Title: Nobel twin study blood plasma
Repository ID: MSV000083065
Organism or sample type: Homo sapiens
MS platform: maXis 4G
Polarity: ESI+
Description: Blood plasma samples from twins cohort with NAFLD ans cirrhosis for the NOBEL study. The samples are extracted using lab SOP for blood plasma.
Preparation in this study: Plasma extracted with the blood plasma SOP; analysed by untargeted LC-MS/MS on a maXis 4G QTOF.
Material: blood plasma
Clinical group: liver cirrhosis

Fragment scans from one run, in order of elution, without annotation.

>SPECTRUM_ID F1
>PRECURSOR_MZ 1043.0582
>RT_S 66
{943.9843, 999};
{945.9890, 233};
{650.0798, 188};
{760.8311, 181};
{319.9413, 171};
{195.0951, 157};
{665.0472, 136};
{135.0029, 132};
{963.0853, 132};
{188.0690, 122};
{433.9443, 122};
{546.9190, 122};
{117.0703, 118};
{923.0312, 115};
{945.0330, 115};
{1005.9631, 115};
{855.4738, 111};
{907.9205, 111};
{539.9485, 108};
{868.6329, 104};
{927.7895, 104};
{282.1511, 101}

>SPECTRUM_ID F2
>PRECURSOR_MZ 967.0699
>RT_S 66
{922.0152, 999};
{428.9390, 149};
{690.7651, 142};
{713.7933, 142};
{166.0863, 139};
{949.9949, 132};
{565.9709, 128};
{355.0266, 125};
{261.9612, 121};
{321.9257, 121};
{452.0564, 121};
{192.8860, 114};
{204.8306, 114};
{644.2726, 111};
{690.4517, 111};
{923.0576, 111};
{677.9806, 108};
{319.9409, 104};
{629.9076, 104};
{633.6719, 104};
{802.1841, 104};
{945.9535, 101}

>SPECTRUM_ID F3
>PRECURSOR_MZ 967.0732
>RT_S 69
{922.0149, 999};
{317.9402, 227};
{872.0192, 222};
{378.9188, 176};
{321.9238, 164};
{288.0289, 160};
{866.3182, 160};
{341.9445, 155};
{789.9853, 155};
{398.8134, 143};
{422.9843, 143};
{206.0363, 134};
{241.9589, 134};
{922.9892, 134};
{282.1427, 130};
{744.4547, 130};
{805.7858, 130};
{462.4692, 126};
{678.1315, 126};
{790.9914, 126};
{554.0340, 122};
{677.9656, 122}

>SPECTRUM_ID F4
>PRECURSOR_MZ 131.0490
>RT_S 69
{103.0532, 999};
{84.9588, 267};
{84.0790, 181};
{131.0493, 141};
{86.0947, 108};
{102.9659, 70};
{88.9500, 60}

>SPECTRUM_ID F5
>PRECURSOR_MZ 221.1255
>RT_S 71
{122.0588, 999};
{118.9404, 680};
{136.9510, 268};
{137.9918, 184};
{141.9743, 174};
{100.9326, 164};
{175.0242, 164};
{90.9469, 134};
{162.9850, 134};
{177.9571, 134};
{178.9950, 134};
{172.9893, 121};
{181.0381, 121};
{204.9938, 121};
{88.9293, 117};
{144.9561, 117};
{131.0028, 111};
{103.0571, 107};
{211.0106, 107};
{195.9994, 97};
{159.1188, 94};
{158.0690, 74}

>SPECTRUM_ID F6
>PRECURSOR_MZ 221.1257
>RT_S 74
{122.0576, 999};
{179.0054, 204};
{136.9565, 179};
{203.0281, 120};
{85.0275, 98};
{181.0458, 95};
{129.9741, 93};
{149.0120, 93};
{205.9773, 93};
{145.0392, 87};
{154.9705, 81};
{196.9517, 79};
{100.9887, 77};
{215.0226, 75};
{104.9840, 69};
{180.9361, 69};
{141.9579, 67};
{146.9988, 67};
{196.0121, 67};
{118.9406, 66};
{212.0139, 66};
{198.9559, 64}

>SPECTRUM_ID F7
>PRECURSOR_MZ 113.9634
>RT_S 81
{113.9643, 999};
{108.9596, 132};
{89.0185, 115};
{105.0064, 98};
{90.9686, 75}

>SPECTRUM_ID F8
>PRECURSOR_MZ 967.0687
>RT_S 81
{922.0200, 999};
{923.0240, 271};
{657.9712, 231};
{368.9826, 191};
{659.9897, 191};
{695.3239, 191};
{319.9364, 186};
{676.1512, 186};
{921.9207, 186};
{710.8378, 181};
{942.9584, 181};
{821.8294, 176};
{155.0637, 166};
{357.0775, 161};
{733.0271, 161};
{943.3277, 161};
{500.8757, 151};
{586.0944, 151};
{790.9819, 151};
{351.1268, 146};
{470.7498, 146};
{221.0586, 141}

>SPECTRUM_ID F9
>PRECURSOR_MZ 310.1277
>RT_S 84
{310.1303, 999};
{264.1262, 261};
{149.0629, 185};
{165.0519, 182};
{136.0741, 163};
{182.0755, 158};
{216.0630, 150};
{117.0646, 142};
{91.0554, 137};
{225.1118, 134};
{130.0679, 129};
{131.9733, 129};
{292.1044, 129};
{231.0315, 105};
{115.0394, 100};
{210.9259, 97};
{178.0839, 95};
{120.0827, 92};
{194.9424, 92};
{294.0952, 92};
{133.1003, 90};
{193.0033, 90}

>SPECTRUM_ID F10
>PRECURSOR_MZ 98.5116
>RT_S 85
{87.0013, 999};
{96.0089, 571};
{90.9456, 234};
{82.9984, 208}

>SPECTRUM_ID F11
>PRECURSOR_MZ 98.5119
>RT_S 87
{77.9986, 999};
{87.0024, 985};
{80.0504, 450}

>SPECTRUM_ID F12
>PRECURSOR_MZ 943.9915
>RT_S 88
{943.9897, 999};
{348.9022, 174};
{210.0564, 154};
{306.9505, 151};
{143.0335, 138};
{192.0431, 138};
{164.9492, 131};
{768.8970, 131};
{80.9489, 124};
{340.9199, 121};
{368.0868, 121};
{583.1436, 121};
{132.0529, 118};
{159.0299, 118};
{696.8060, 118};
{281.0152, 115};
{467.0233, 115};
{354.9884, 111};
{407.9980, 111};
{459.9022, 111};
{803.0975, 111};
{352.0337, 108}

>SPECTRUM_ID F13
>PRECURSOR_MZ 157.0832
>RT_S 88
{157.0853, 999};
{116.9691, 160};
{111.0801, 157};
{81.0332, 138};
{125.9605, 116};
{78.9984, 110};
{120.0103, 110};
{139.8898, 103};
{99.0435, 41}

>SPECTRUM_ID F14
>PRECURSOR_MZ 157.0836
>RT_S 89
{157.0819, 999};
{106.9887, 127};
{133.0509, 101};
{143.0751, 88};
{132.0901, 79};
{125.0044, 77};
{142.0665, 77};
{130.0633, 70};
{128.9852, 61};
{135.0270, 57};
{139.0061, 40};
{135.9431, 29}

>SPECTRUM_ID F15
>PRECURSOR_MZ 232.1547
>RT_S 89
{232.1572, 999};
{85.0276, 459};
{173.0813, 345};
{205.0012, 83};
{188.0755, 67};
{131.0303, 65};
{84.9569, 60};
{189.0490, 60};
{137.1434, 55};
{171.0187, 53};
{190.9553, 46};
{144.9550, 44};
{118.9437, 42};
{125.9877, 40};
{141.9829, 40};
{222.8938, 40};
{203.9951, 37};
{188.9719, 32};
{170.9763, 30}

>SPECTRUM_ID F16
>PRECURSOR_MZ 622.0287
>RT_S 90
{622.0281, 999};
{205.0970, 228};
{188.0701, 136};
{146.0597, 99};
{539.9927, 55};
{212.9171, 48};
{290.9284, 46};
{245.9390, 45};
{311.9500, 45};
{287.9506, 35};
{413.9825, 34};
{227.0794, 32};
{269.9366, 32};
{159.0905, 32};
{226.9103, 32};
{189.0734, 32};
{271.9303, 30};
{332.9341, 28};
{393.9714, 27};
{205.0533, 26};
{289.9372, 25};
{118.0664, 24}

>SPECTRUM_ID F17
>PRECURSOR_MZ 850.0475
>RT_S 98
{808.0010, 999};
{808.9953, 316};
{850.0453, 253};
{181.0712, 181};
{675.9674, 109};
{535.6035, 80};
{359.9444, 70};
{227.9204, 63};
{171.0800, 58};
{236.9599, 57};
{672.9985, 57};
{146.8263, 53};
{274.0936, 53};
{495.0194, 51};
{197.9125, 50};
{210.0094, 49};
{295.9441, 49};
{486.9670, 49};
{581.6611, 49};
{136.9285, 48};
{231.0591, 48};
{441.9901, 48}

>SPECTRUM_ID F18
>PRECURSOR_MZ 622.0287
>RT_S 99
{622.0281, 999};
{540.0005, 121};
{289.9418, 69};
{477.9905, 56};
{245.9365, 34};
{269.9333, 33};
{227.9272, 32};
{455.9936, 30};
{415.9716, 29};
{309.9506, 28};
{212.9157, 26};
{267.9451, 26};
{250.9088, 25};
{288.9315, 23};
{225.9284, 22};
{311.9444, 19};
{475.9882, 19};
{413.9812, 19};
{175.0822, 18};
{214.9938, 18};
{373.9766, 18};
{274.9263, 17}

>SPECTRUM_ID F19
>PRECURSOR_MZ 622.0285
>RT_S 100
{622.0306, 999};
{540.0105, 103};
{245.9372, 47};
{475.9836, 46};
{246.9198, 41};
{267.9372, 38};
{393.9760, 38};
{289.9429, 37};
{287.9460, 36};
{227.9281, 30};
{269.9456, 29};
{311.9426, 29};
{558.0040, 27};
{541.0123, 26};
{309.9518, 25};
{478.0038, 24};
{351.9599, 23};
{455.9927, 23};
{248.9158, 22};
{457.9786, 21};
{270.9847, 20};
{353.9629, 20}

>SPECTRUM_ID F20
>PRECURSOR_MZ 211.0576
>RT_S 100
{211.0578, 999};
{126.9509, 164};
{136.0648, 102};
{186.0126, 95};
{153.0537, 92};
{163.0256, 92};
{96.8649, 90};
{205.1441, 90};
{112.0388, 85};
{83.0179, 76};
{125.9935, 67};
{114.9483, 62};
{159.0354, 62};
{170.9120, 60};
{133.9716, 58}

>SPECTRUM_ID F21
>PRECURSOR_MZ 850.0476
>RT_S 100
{808.0005, 999};
{809.0172, 174};
{850.0365, 159};
{675.9821, 103};
{228.9102, 89};
{227.9273, 88};
{257.9738, 74};
{212.9153, 72};
{96.0648, 70};
{320.9193, 70};
{161.0255, 61};
{299.9285, 61};
{663.9012, 61};
{810.0182, 58};
{550.5026, 57};
{247.0017, 56};
{405.9622, 51};
{227.9964, 49};
{413.1438, 49};
{629.4680, 49};
{557.9200, 42};
{528.1058, 41}

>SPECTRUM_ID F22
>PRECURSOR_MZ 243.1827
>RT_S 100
{243.1819, 999};
{102.0918, 614};
{103.0961, 283};
{97.9681, 142};
{123.1119, 139};
{191.0488, 128};
{114.9580, 123};
{185.0829, 118};
{161.9700, 107};
{141.0000, 104};
{219.0109, 104};
{176.9924, 102};
{139.0733, 96};
{148.9886, 96};
{166.0479, 96};
{82.0772, 93};
{131.9781, 93};
{201.9742, 93};
{114.9847, 88};
{202.9893, 88};
{219.9857, 88};
{184.9517, 85}

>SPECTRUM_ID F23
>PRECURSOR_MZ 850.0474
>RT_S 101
{807.9980, 999};
{809.0107, 224};
{850.0441, 145};
{675.9750, 121};
{175.0319, 79};
{245.9359, 79};
{319.9320, 64};
{810.0061, 61};
{228.9113, 59};
{229.9180, 57};
{248.9106, 55};
{815.0079, 52};
{742.5344, 50};
{289.9447, 41}

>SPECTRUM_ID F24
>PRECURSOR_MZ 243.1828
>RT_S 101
{243.1830, 999};
{102.0922, 684};
{199.0831, 246};
{113.9642, 209};
{221.0265, 174};
{123.1201, 148};
{112.9592, 143};
{183.0904, 143};
{159.9681, 140};
{202.1034, 137};
{201.1789, 116};
{164.0703, 114};
{212.0638, 114};
{196.0600, 111};
{175.0180, 108};
{185.0877, 108};
{147.9937, 95};
{199.1169, 95};
{82.0247, 92};
{128.1023, 92};
{156.0004, 90};
{228.0625, 90}

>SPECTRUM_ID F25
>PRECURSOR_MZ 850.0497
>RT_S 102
{808.0001, 999};
{808.9994, 228};
{850.0562, 189};
{675.9882, 92};
{185.9503, 89};
{325.9675, 72};
{809.9921, 71};
{245.9344, 68};
{299.9319, 67};
{511.0441, 60};
{249.8973, 55};
{228.9082, 54};
{731.2574, 54};
{501.0301, 52};
{193.9969, 51};
{517.8751, 50};
{325.9353, 49};
{396.1888, 47};
{737.1311, 47};
{311.9537, 46};
{134.9795, 45};
{277.9129, 45}

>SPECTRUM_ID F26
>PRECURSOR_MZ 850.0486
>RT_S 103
{807.9983, 999};
{850.0386, 368};
{808.9997, 172};
{245.9405, 124};
{175.0334, 111};
{807.9391, 111};
{227.9266, 101};
{155.9856, 84};
{359.9467, 84};
{248.9138, 77};
{676.9810, 76};
{236.0878, 72};
{228.9164, 68};
{299.9225, 65};
{451.9540, 61};
{563.9573, 55};
{641.0217, 55};
{810.0019, 55};
{339.9374, 51};
{328.9650, 50};
{134.0198, 49};
{173.0078, 47}

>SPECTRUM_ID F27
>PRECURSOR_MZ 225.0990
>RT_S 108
{225.0993, 999};
{168.0773, 184};
{91.0563, 147};
{116.0701, 127};
{114.0924, 115};
{166.9995, 115};
{143.9585, 105};
{186.9548, 105};
{197.0938, 105};
{159.9654, 100};
{204.1212, 100};
{146.0855, 97};
{195.9596, 97};
{117.0685, 95};
{123.0421, 95};
{159.0143, 90};
{154.0572, 87};
{211.0835, 85};
{181.0602, 82};
{136.0724, 77};
{196.1386, 77};
{124.1223, 75}

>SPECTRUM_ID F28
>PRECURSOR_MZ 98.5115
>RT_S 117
{98.5117, 999};
{96.0112, 193};
{82.9994, 110}

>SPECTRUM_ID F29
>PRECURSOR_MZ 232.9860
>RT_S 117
{232.9864, 999};
{153.0266, 132};
{202.1222, 64};
{142.0723, 62};
{130.9644, 61};
{106.9921, 51};
{231.1522, 47};
{98.9864, 45};
{124.9997, 45};
{163.0242, 43};
{171.0387, 37};
{84.9585, 33}

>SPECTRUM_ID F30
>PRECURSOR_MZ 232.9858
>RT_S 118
{232.9846, 999};
{84.9625, 142};
{83.0881, 101};
{153.0314, 101};
{173.0807, 93};
{177.1342, 80};
{227.9987, 80};
{115.9584, 78};
{125.9873, 74};
{177.0262, 74};
{188.0672, 74};
{209.0357, 74};
{154.0360, 66};
{125.9316, 64};
{157.0382, 64};
{162.9672, 64};
{144.9553, 58};
{131.0723, 56};
{135.0061, 54};
{172.0840, 54};
{161.0339, 52};
{155.0327, 50}
